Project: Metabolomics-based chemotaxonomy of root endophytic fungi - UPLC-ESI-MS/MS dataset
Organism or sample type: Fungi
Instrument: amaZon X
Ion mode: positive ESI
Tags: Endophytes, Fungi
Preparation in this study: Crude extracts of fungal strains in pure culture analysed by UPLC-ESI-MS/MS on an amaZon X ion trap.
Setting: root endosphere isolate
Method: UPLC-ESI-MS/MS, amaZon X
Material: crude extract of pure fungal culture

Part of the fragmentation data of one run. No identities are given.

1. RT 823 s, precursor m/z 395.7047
m/e | 185.1656 | 199.1478 | 213.1596 | 215.1107 | 237.1095 | 241.1524 | 251.1956 | 252.1532 | 253.1952 | 255.1382 | 265.1793 | 269.1761 | 270.2125 | 271.1882 | 279.1764 | 283.2277 | 293.2032 | 294.2132 | 297.2295 | 307.2087 | 308.2167 | 311.2181 | 312.1891 | 325.2463 | 326.2832 | 335.2181 | 337.2538 | 377.2942 | 378.3075
Int. | 5 | 5 | 5 | 4 | 5 | 8 | 26 | 5 | 11 | 4 | 6 | 35 | 8 | 10 | 4 | 8 | 30 | 11 | 7 | 20 | 5 | 97 | 29 | 16 | 6 | 9 | 7 | 100 | 30

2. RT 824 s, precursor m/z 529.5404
m/e | 270.3122 | 271.2647 | 272.2670 | 282.1661 | 283.2870 | 300.1769 | 301.2818 | 302.2507 | 303.2363 | 369.3172 | 376.1235 | 389.3164 | 443.2627 | 448.2221 | 449.1142 | 449.3216 | 450.2282 | 453.9920 | 471.2916 | 473.2995 | 474.2875 | 482.3281 | 483.1642 | 484.2368 | 485.1975 | 487.2615 | 492.2892 | 493.3549 | 495.2478 | 510.0825 | 510.3967 | 511.2051 | 511.4420 | 512.2557 | 513.2434 | 524.2924
Int. | 56 | 100 | 64 | 12 | 21 | 18 | 39 | 31 | 12 | 14 | 13 | 16 | 16 | 28 | 17 | 20 | 22 | 17 | 28 | 20 | 13 | 19 | 48 | 22 | 73 | 25 | 15 | 21 | 14 | 27 | 54 | 25 | 20 | 27 | 16 | 21

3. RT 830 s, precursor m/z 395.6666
m/e | 159.0744 | 199.2401 | 201.1069 | 213.1305 | 215.1656 | 225.1206 | 227.0953 | 237.1429 | 241.1871 | 251.1550 | 253.2084 | 254.1322 | 255.1650 | 265.1592 | 269.2191 | 271.1764 | 283.2030 | 293.1791 | 293.9415 | 294.1989 | 297.1674 | 307.2013 | 308.2600 | 311.2039 | 312.2166 | 313.2113 | 325.3033 | 335.1464 | 337.2626 | 339.1968 | 350.1748 | 367.2987 | 376.3207 | 376.7942 | 377.2655 | 378.3335
Int. | 6 | 6 | 7 | 8 | 5 | 7 | 6 | 5 | 13 | 22 | 10 | 4 | 7 | 10 | 20 | 13 | 13 | 25 | 4 | 7 | 7 | 19 | 7 | 100 | 16 | 5 | 15 | 4 | 5 | 5 | 6 | 8 | 8 | 4 | 87 | 28

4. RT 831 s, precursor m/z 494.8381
m/e | 242.2703 | 270.3038 | 271.3069 | 451.3587 | 476.3447 | 477.2635 | 478.3781
Int. | 9 | 100 | 15 | 4 | 6 | 11 | 4

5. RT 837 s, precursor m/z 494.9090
m/e | 195.0640 | 233.2100 | 242.3040 | 251.1155 | 255.1478 | 270.3167 | 271.2574 | 283.2270 | 295.3017 | 298.3509 | 311.2099 | 312.0734 | 335.2042 | 338.2377 | 339.0951 | 340.2039 | 353.2437 | 375.8666 | 419.2014 | 425.1487 | 437.4098 | 439.2732 | 449.1585 | 449.4508 | 450.2568 | 451.2994 | 455.2198 | 472.7794 | 475.2525 | 476.2582 | 477.2205 | 478.3764 | 478.8517 | 484.6787 | 492.8401 | 493.2082
Int. | 6 | 5 | 17 | 6 | 6 | 100 | 24 | 19 | 8 | 13 | 9 | 6 | 5 | 7 | 6 | 6 | 13 | 6 | 6 | 5 | 13 | 14 | 14 | 7 | 10 | 12 | 11 | 9 | 22 | 13 | 16 | 20 | 7 | 9 | 6 | 17

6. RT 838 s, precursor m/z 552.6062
m/e | 296.3160 | 297.3218 | 298.3350 | 300.3469 | 311.3752 | 327.2504 | 407.2919 | 465.2249 | 477.3552 | 478.3789 | 479.3356 | 480.2854 | 489.2808 | 491.2257 | 492.4576 | 506.7427 | 507.3158 | 508.0152 | 508.3384 | 510.3151 | 511.1794 | 513.2914 | 515.2354 | 517.3419 | 530.7135 | 533.3599 | 534.4427 | 535.3231 | 536.2546 | 536.4798 | 550.6005
Int. | 66 | 9 | 44 | 13 | 6 | 5 | 5 | 6 | 100 | 30 | 26 | 5 | 6 | 7 | 5 | 4 | 63 | 5 | 16 | 6 | 4 | 8 | 7 | 6 | 5 | 12 | 18 | 20 | 10 | 6 | 33

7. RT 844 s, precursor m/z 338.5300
m/e | 107.1392 | 125.0941 | 134.1481 | 135.0670 | 149.1777 | 158.0902 | 170.1853 | 184.1395 | 195.1512 | 210.1794 | 212.2492 | 226.1984 | 228.1786 | 241.0736 | 265.1548 | 266.1879 | 267.2010 | 268.2042 | 278.1468 | 282.1828 | 283.2024 | 295.1069 | 296.2602 | 303.3481 | 304.3649 | 317.7996 | 319.1276 | 321.3277 | 322.3503 | 328.6783
Int. | 11 | 10 | 74 | 19 | 8 | 9 | 19 | 8 | 12 | 8 | 8 | 19 | 8 | 11 | 10 | 39 | 67 | 27 | 9 | 21 | 8 | 19 | 15 | 100 | 25 | 21 | 12 | 71 | 28 | 9

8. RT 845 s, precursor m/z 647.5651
m/e | 235.0453 | 273.1511 | 291.1181 | 329.1432 | 330.1894 | 347.1399 | 367.1570 | 375.2502 | 385.1893 | 386.2080 | 391.1960 | 441.2586 | 442.2701 | 443.2886 | 479.3647 | 489.3198 | 527.3621 | 535.2965 | 583.3211 | 585.3447 | 591.3187 | 592.2997 | 593.3180 | 603.3323 | 604.2843 | 611.4683 | 627.3264 | 628.4141 | 629.1714 | 629.4617 | 630.3266 | 631.2275 | 642.3709 | 642.8410 | 643.2919 | 645.4080
Int. | 10 | 4 | 15 | 13 | 5 | 17 | 8 | 5 | 25 | 13 | 7 | 100 | 29 | 8 | 5 | 6 | 5 | 7 | 4 | 4 | 46 | 20 | 5 | 4 | 5 | 5 | 9 | 11 | 7 | 11 | 5 | 5 | 20 | 7 | 5 | 32

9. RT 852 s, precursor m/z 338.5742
m/e | 111.1526 | 123.1527 | 135.1616 | 149.1357 | 163.1648 | 205.1577 | 212.1414 | 219.1655 | 268.2702 | 303.3086 | 304.2986 | 321.2944 | 322.2822
Int. | 5 | 8 | 8 | 9 | 9 | 5 | 5 | 7 | 6 | 80 | 14 | 100 | 20

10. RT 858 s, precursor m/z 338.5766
m/e | 111.1148 | 121.1089 | 135.1595 | 137.1121 | 149.1443 | 151.1941 | 163.1856 | 177.1469 | 184.1809 | 198.1637 | 205.1774 | 219.2360 | 233.1983 | 240.2412 | 247.2341 | 254.2658 | 268.2896 | 282.2867 | 303.3071 | 304.2942 | 321.3006 | 322.3184
Int. | 6 | 7 | 9 | 7 | 11 | 4 | 11 | 6 | 4 | 7 | 5 | 5 | 5 | 7 | 8 | 5 | 6 | 4 | 92 | 27 | 100 | 22

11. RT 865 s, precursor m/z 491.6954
m/e | 189.1117 | 196.9836 | 203.1784 | 211.1580 | 248.8660 | 267.1468 | 284.1815 | 304.9594 | 312.9904 | 313.2608 | 320.1999 | 326.2408 | 342.7406 | 345.0236 | 379.2756 | 381.3676 | 391.1599 | 408.1781 | 421.1471 | 432.4767 | 433.2256 | 445.1421 | 446.2603 | 446.8289 | 447.1404 | 447.4162 | 447.9352 | 448.3505 | 450.4218 | 457.1485 | 461.2718 | 472.2424 | 473.3921 | 474.4395 | 475.3451 | 489.8035
Int. | 24 | 15 | 14 | 32 | 12 | 29 | 11 | 15 | 11 | 21 | 19 | 11 | 13 | 20 | 30 | 14 | 22 | 11 | 12 | 21 | 16 | 29 | 13 | 11 | 85 | 100 | 13 | 36 | 24 | 13 | 21 | 17 | 14 | 39 | 18 | 12

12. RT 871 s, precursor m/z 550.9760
m/e | 298.3681 | 299.3435 | 300.3552 | 534.4462
Int. | 100 | 25 | 5 | 4

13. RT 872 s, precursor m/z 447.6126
m/e | 138.0850 | 161.2091 | 191.1761 | 211.1156 | 218.2091 | 224.1147 | 235.0846 | 251.0530 | 261.1154 | 281.1785 | 294.3016 | 311.1468 | 311.9592 | 318.1824 | 319.1478 | 327.2405 | 327.7755 | 334.1390 | 336.3021 | 337.1770 | 379.1468 | 385.3362 | 388.3031 | 392.1471 | 403.1700 | 403.4222 | 409.2401 | 412.3658 | 418.2092 | 428.1479 | 429.0862 | 430.0812 | 430.8338 | 431.0697 | 431.4057 | 435.1495
Int. | 7 | 20 | 7 | 14 | 8 | 28 | 17 | 17 | 14 | 13 | 6 | 12 | 11 | 100 | 35 | 8 | 6 | 7 | 29 | 9 | 10 | 23 | 24 | 13 | 28 | 28 | 8 | 6 | 12 | 24 | 24 | 12 | 41 | 9 | 7 | 45

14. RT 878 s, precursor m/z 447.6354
m/e | 133.1266 | 151.1164 | 164.1149 | 177.1371 | 195.0553 | 227.1470 | 250.9516 | 261.0903 | 265.2204 | 267.1782 | 310.7722 | 318.1938 | 337.1176 | 341.0063 | 341.2712 | 345.1744 | 348.1758 | 349.0757 | 355.2719 | 357.1160 | 378.1467 | 386.0710 | 388.2945 | 389.2371 | 390.2597 | 391.1930 | 402.2233 | 402.9398 | 403.2860 | 408.7710 | 413.2719 | 418.2093 | 428.3031 | 429.2849 | 430.2569 | 439.3344
Int. | 10 | 11 | 7 | 19 | 29 | 6 | 7 | 7 | 6 | 6 | 6 | 8 | 8 | 6 | 8 | 8 | 6 | 9 | 8 | 11 | 7 | 5 | 5 | 10 | 7 | 17 | 8 | 14 | 100 | 12 | 6 | 6 | 7 | 45 | 28 | 8

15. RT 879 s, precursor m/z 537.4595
m/e | 197.0889 | 255.1183 | 256.0978 | 433.2690 | 491.3524 | 492.2724 | 492.4857 | 493.3681
Int. | 17 | 100 | 12 | 8 | 38 | 6 | 5 | 5

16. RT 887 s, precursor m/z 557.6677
m/e | 257.2406 | 259.1428 | 277.1440 | 283.2511 | 287.0433 | 295.1156 | 299.3043 | 317.2604 | 371.2313 | 372.2151 | 394.1537 | 412.3258 | 417.0988 | 428.1683 | 430.1534 | 431.2806 | 442.2879 | 453.1577 | 455.2398 | 458.2718 | 471.2372 | 483.2158 | 501.2054 | 512.7546 | 513.3356 | 515.2682 | 516.0886 | 517.1555 | 521.4488 | 522.2874 | 523.3859 | 531.3398 | 538.4314 | 539.3323 | 540.3152 | 541.3228
Int. | 11 | 12 | 17 | 10 | 15 | 11 | 11 | 17 | 87 | 51 | 11 | 18 | 10 | 12 | 12 | 26 | 14 | 11 | 16 | 12 | 21 | 12 | 22 | 21 | 26 | 13 | 11 | 11 | 24 | 16 | 13 | 10 | 51 | 100 | 68 | 34

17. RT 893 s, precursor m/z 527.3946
m/e | 197.0706 | 213.1100 | 239.1212 | 243.0259 | 255.1691 | 256.1985 | 270.2583 | 279.1109 | 284.1705 | 327.2019 | 359.2062 | 433.3248 | 459.4341 | 469.2277 | 480.5837 | 481.2153 | 483.3489 | 485.1729 | 485.3969 | 491.4105 | 492.1937 | 508.3566 | 509.2557 | 510.2817 | 511.3234 | 525.3987
Int. | 4 | 7 | 5 | 4 | 33 | 10 | 10 | 4 | 6 | 47 | 4 | 5 | 9 | 8 | 5 | 5 | 5 | 6 | 7 | 17 | 5 | 10 | 25 | 8 | 12 | 100

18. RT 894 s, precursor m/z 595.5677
m/e | 255.1568 | 256.1181 | 271.1343 | 313.1988 | 314.1843 | 315.2556 | 317.2026 | 576.4006 | 578.3547 | 593.3748
Int. | 34 | 8 | 18 | 100 | 19 | 7 | 10 | 6 | 6 | 16

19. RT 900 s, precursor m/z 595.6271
m/e | 255.1484 | 271.1336 | 313.1689 | 314.1494
Int. | 23 | 15 | 100 | 14

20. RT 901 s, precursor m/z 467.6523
m/e | 147.1781 | 211.1380 | 229.0984 | 232.9283 | 239.1162 | 241.0979 | 242.1387 | 243.0221 | 243.9281 | 280.9990 | 282.9683 | 292.1340 | 311.0231 | 326.2922 | 327.0607 | 332.3061 | 337.1535 | 358.9590 | 384.1784 | 397.9957 | 400.7441 | 406.7410 | 421.3313 | 421.9309 | 423.3252 | 428.3032 | 429.3664 | 447.3758 | 448.1411 | 450.4390 | 451.3763 | 463.2169 | 463.4680 | 464.3065 | 465.1556 | 465.3687
Int. | 21 | 25 | 32 | 44 | 72 | 20 | 25 | 45 | 25 | 27 | 53 | 20 | 22 | 26 | 34 | 20 | 26 | 22 | 47 | 27 | 20 | 27 | 100 | 43 | 18 | 23 | 42 | 39 | 33 | 47 | 87 | 37 | 26 | 20 | 59 | 40

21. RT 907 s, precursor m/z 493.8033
m/e | 155.1162 | 169.0221 | 201.0688 | 213.1778 | 223.0842 | 237.0841 | 238.9998 | 242.1343 | 256.1485 | 259.2094 | 265.1051 | 266.2738 | 320.2421 | 326.2409 | 349.1155 | 363.1567 | 380.1465 | 394.1473 | 407.2729 | 408.1782 | 431.4592 | 435.3475 | 439.1478 | 446.2416 | 447.1786 | 447.3647 | 449.2552 | 450.2718 | 453.2409 | 457.4525 | 465.2424 | 467.3030 | 471.5237 | 475.4375 | 479.3140 | 486.4483
Int. | 19 | 16 | 18 | 20 | 18 | 17 | 40 | 25 | 16 | 15 | 17 | 16 | 17 | 16 | 15 | 20 | 31 | 15 | 42 | 19 | 16 | 45 | 22 | 34 | 100 | 62 | 26 | 17 | 16 | 15 | 30 | 17 | 26 | 17 | 39 | 19

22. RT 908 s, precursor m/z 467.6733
m/e | 149.0905 | 211.1163 | 239.1236 | 241.1410 | 243.2016 | 261.2723 | 265.1181 | 280.3350 | 283.1193 | 297.2123 | 311.1340 | 312.3719 | 314.2109 | 326.1907 | 337.0815 | 339.1692 | 355.0389 | 368.2805 | 406.3237 | 407.3592 | 408.4109 | 419.2839 | 421.2562 | 422.1510 | 422.4389 | 423.2975 | 424.4203 | 438.1771 | 445.0159 | 447.1857 | 447.5145 | 448.3839 | 449.2096 | 449.3888 | 450.2841 | 451.2289
Int. | 12 | 12 | 100 | 15 | 19 | 16 | 21 | 12 | 46 | 13 | 13 | 17 | 13 | 21 | 11 | 22 | 19 | 11 | 12 | 17 | 16 | 27 | 51 | 13 | 28 | 23 | 36 | 11 | 13 | 18 | 22 | 72 | 79 | 19 | 47 | 98

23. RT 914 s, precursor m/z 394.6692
m/e | 134.1296 | 135.1565 | 170.0096 | 268.1455 | 282.1573 | 322.2281 | 323.2349 | 324.3252
Int. | 100 | 14 | 4 | 5 | 9 | 24 | 51 | 8

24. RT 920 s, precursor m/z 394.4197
m/e | 134.1055 | 199.0690 | 211.1350 | 213.1181 | 251.1327 | 267.1489 | 268.1595 | 269.1792 | 270.1262 | 283.3077 | 291.1974 | 297.1569 | 309.1527 | 323.2238 | 335.2393 | 336.2068 | 375.2063
Int. | 10 | 10 | 5 | 4 | 7 | 23 | 100 | 39 | 7 | 5 | 4 | 5 | 6 | 6 | 14 | 4 | 5

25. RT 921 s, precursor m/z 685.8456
m/e | 191.1468 | 196.0848 | 217.1466 | 236.8968 | 295.1152 | 357.0484 | 361.8360 | 393.2708 | 417.4280 | 429.0532 | 446.7097 | 474.2719 | 499.3344 | 515.2102 | 515.4008 | 518.8965 | 528.4276 | 533.3971 | 544.1790 | 588.3344 | 619.8017 | 625.4591 | 627.2085 | 637.3651 | 638.2365 | 639.4598 | 640.3677 | 641.1161 | 648.5223 | 649.2716 | 661.9908 | 666.4583 | 667.3964 | 668.1781 | 682.7099 | 683.3731
Int. | 17 | 14 | 16 | 30 | 26 | 24 | 11 | 11 | 19 | 23 | 37 | 13 | 27 | 26 | 29 | 14 | 12 | 23 | 10 | 30 | 10 | 15 | 15 | 18 | 27 | 13 | 34 | 24 | 14 | 23 | 14 | 10 | 14 | 14 | 17 | 100

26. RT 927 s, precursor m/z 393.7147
m/e | 134.1437 | 199.1190 | 211.1890 | 251.1763 | 267.1383 | 268.1599 | 269.1671 | 291.1584 | 309.2033 | 322.2000 | 323.2321 | 324.2517 | 335.2836 | 336.2529 | 375.2816
Int. | 40 | 6 | 8 | 8 | 22 | 100 | 29 | 5 | 6 | 13 | 17 | 7 | 14 | 6 | 6

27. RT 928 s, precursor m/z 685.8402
m/e | 210.9278 | 224.2405 | 231.2711 | 283.2093 | 339.1935 | 402.1780 | 413.2096 | 429.0701 | 429.3702 | 430.3262 | 432.2410 | 449.2473 | 513.2607 | 515.4542 | 539.1606 | 543.3663 | 548.0547 | 561.3356 | 600.3342 | 611.3047 | 612.2574 | 613.1782 | 619.3658 | 639.7775 | 640.3021 | 641.2407 | 641.5303 | 660.4633 | 662.5566 | 664.3033 | 665.4063 | 668.3762 | 669.3657 | 681.4284 | 682.4429 | 683.4651
Int. | 16 | 19 | 9 | 23 | 17 | 15 | 6 | 11 | 19 | 22 | 8 | 24 | 20 | 15 | 10 | 10 | 10 | 11 | 11 | 13 | 16 | 9 | 17 | 16 | 48 | 15 | 9 | 21 | 7 | 28 | 19 | 39 | 20 | 12 | 13 | 100

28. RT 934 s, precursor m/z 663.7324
m/e | 495.2751 | 496.2835 | 551.3062 | 552.3040 | 607.3031 | 608.2618 | 609.1753 | 661.4273
Int. | 10 | 6 | 62 | 21 | 100 | 32 | 4 | 5

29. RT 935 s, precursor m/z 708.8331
m/e | 607.3681 | 608.2844 | 663.3793 | 664.3360 | 665.3684 | 707.3277
Int. | 24 | 9 | 100 | 48 | 7 | 5

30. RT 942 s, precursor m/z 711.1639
m/e | 329.1332 | 371.2089 | 372.2367 | 387.2001 | 429.2422 | 430.2613 | 608.2999 | 664.3744 | 665.3552 | 709.4622
Int. | 8 | 34 | 8 | 17 | 100 | 25 | 7 | 30 | 10 | 6

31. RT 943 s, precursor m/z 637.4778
m/e | 295.1512 | 297.1691 | 313.1556 | 355.1953 | 356.1931 | 519.3872 | 520.3992 | 535.3911 | 577.3789 | 578.4113 | 579.5100 | 619.3535 | 635.4003
Int. | 11 | 18 | 5 | 64 | 12 | 21 | 7 | 7 | 100 | 37 | 7 | 5 | 7

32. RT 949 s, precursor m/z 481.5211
m/e | 325.2288 | 326.1991 | 355.1859 | 356.1747 | 453.2758
Int. | 15 | 5 | 100 | 24 | 5

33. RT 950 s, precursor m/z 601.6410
m/e | 319.2208 | 349.1528 | 350.1630 | 416.2735 | 459.3909 | 471.3722 | 545.3329
Int. | 5 | 100 | 10 | 4 | 5 | 8 | 8

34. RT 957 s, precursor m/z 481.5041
m/e | 212.0491 | 226.1826 | 239.0781 | 254.9643 | 265.1699 | 272.2807 | 283.1285 | 284.0986 | 295.2023 | 325.2585 | 337.1753 | 353.0974 | 354.2604 | 355.1738 | 356.2138 | 357.2926 | 363.2154 | 364.3792 | 392.3889 | 418.4672 | 435.2852 | 436.2140 | 437.0919 | 437.2888 | 448.3912 | 448.7144 | 450.5015 | 454.1355 | 458.8908 | 459.7552 | 460.1371 | 462.3677 | 463.3723 | 464.2173 | 465.3208 | 466.2983
Int. | 6 | 7 | 25 | 8 | 13 | 12 | 86 | 10 | 7 | 10 | 9 | 6 | 6 | 100 | 14 | 8 | 7 | 9 | 8 | 6 | 41 | 10 | 11 | 11 | 45 | 7 | 13 | 7 | 12 | 6 | 7 | 25 | 17 | 13 | 54 | 6

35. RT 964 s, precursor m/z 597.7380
m/e | 255.1214 | 271.1490 | 313.1898 | 314.1829 | 315.2310 | 317.2112 | 318.1772 | 340.3677 | 341.2641 | 343.1971 | 371.1534 | 372.2012 | 429.3604 | 528.3318 | 529.4575 | 531.1088 | 533.3047 | 536.4142 | 551.1100 | 552.0870 | 574.3369 | 579.2422 | 580.4047 | 595.3134
Int. | 22 | 22 | 100 | 14 | 5 | 98 | 34 | 20 | 8 | 4 | 9 | 4 | 10 | 5 | 5 | 4 | 5 | 8 | 12 | 6 | 4 | 10 | 6 | 11

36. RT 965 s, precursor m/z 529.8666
m/e | 213.9906 | 255.2590 | 270.2593 | 283.2183 | 315.0756 | 317.1359 | 321.1859 | 328.1779 | 329.1953 | 341.2109 | 349.1395 | 349.2972 | 350.1801 | 359.1870 | 388.3969 | 395.3190 | 413.2010 | 430.5115 | 435.3393 | 455.4142 | 466.3828 | 471.2071 | 471.3940 | 478.7416 | 483.2216 | 484.3726 | 484.9923 | 485.3252 | 486.2859 | 487.1361 | 493.2794 | 500.2799 | 511.3880 | 512.4203 | 512.9911 | 513.2701
Int. | 19 | 80 | 28 | 43 | 20 | 32 | 27 | 22 | 34 | 29 | 94 | 19 | 27 | 20 | 21 | 42 | 20 | 36 | 41 | 26 | 19 | 24 | 38 | 21 | 81 | 21 | 27 | 45 | 22 | 37 | 100 | 25 | 93 | 51 | 27 | 44

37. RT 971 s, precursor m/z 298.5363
m/e | 111.1022 | 129.1478 | 152.0215 | 156.0854 | 194.0529 | 199.8480 | 206.9279 | 231.1781 | 237.9906 | 253.0085 | 261.1573 | 262.2445 | 265.2402 | 268.2722 | 268.8386 | 276.0840 | 279.1022 | 280.1637
Int. | 27 | 20 | 32 | 76 | 20 | 54 | 41 | 19 | 23 | 37 | 23 | 18 | 21 | 53 | 26 | 33 | 100 | 83

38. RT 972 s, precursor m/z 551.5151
m/e | 271.3177 | 279.2221 | 295.1620 | 296.1057 | 298.3497 | 299.3611 | 323.2432 | 324.2919 | 367.1143 | 400.0550 | 423.3434 | 425.3328 | 426.1069 | 434.2276 | 465.1325 | 489.2831 | 490.5264 | 491.3199 | 491.5992 | 492.3646 | 494.1604 | 503.2305 | 505.3041 | 507.2071 | 508.2163 | 509.3150 | 510.3248 | 511.1885 | 531.5353 | 532.4238 | 533.2737 | 534.3392 | 535.3932 | 547.3928 | 549.2770 | 549.5144
Int. | 7 | 7 | 17 | 7 | 100 | 22 | 21 | 8 | 7 | 7 | 6 | 8 | 7 | 6 | 13 | 6 | 19 | 30 | 7 | 6 | 8 | 6 | 6 | 17 | 7 | 38 | 12 | 8 | 8 | 9 | 27 | 13 | 9 | 8 | 19 | 8

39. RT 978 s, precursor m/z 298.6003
m/e | 100.0841 | 113.0218 | 160.9262 | 163.1468 | 197.1780 | 198.9491 | 206.9591 | 210.8786 | 213.9996 | 242.1774 | 247.0531 | 253.0918 | 256.3028 | 270.2059 | 271.0221 | 278.9530 | 279.2467 | 280.2984 | 286.8198 | 296.3345
Int. | 23 | 26 | 15 | 22 | 30 | 18 | 18 | 71 | 25 | 17 | 30 | 25 | 14 | 32 | 28 | 22 | 19 | 100 | 61 | 18

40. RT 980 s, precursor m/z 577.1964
m/e | 253.0775 | 295.1913 | 535.3983 | 536.3500 | 537.3185 | 559.3123 | 560.3236 | 575.3541
Int. | 6 | 20 | 30 | 13 | 4 | 6 | 4 | 100
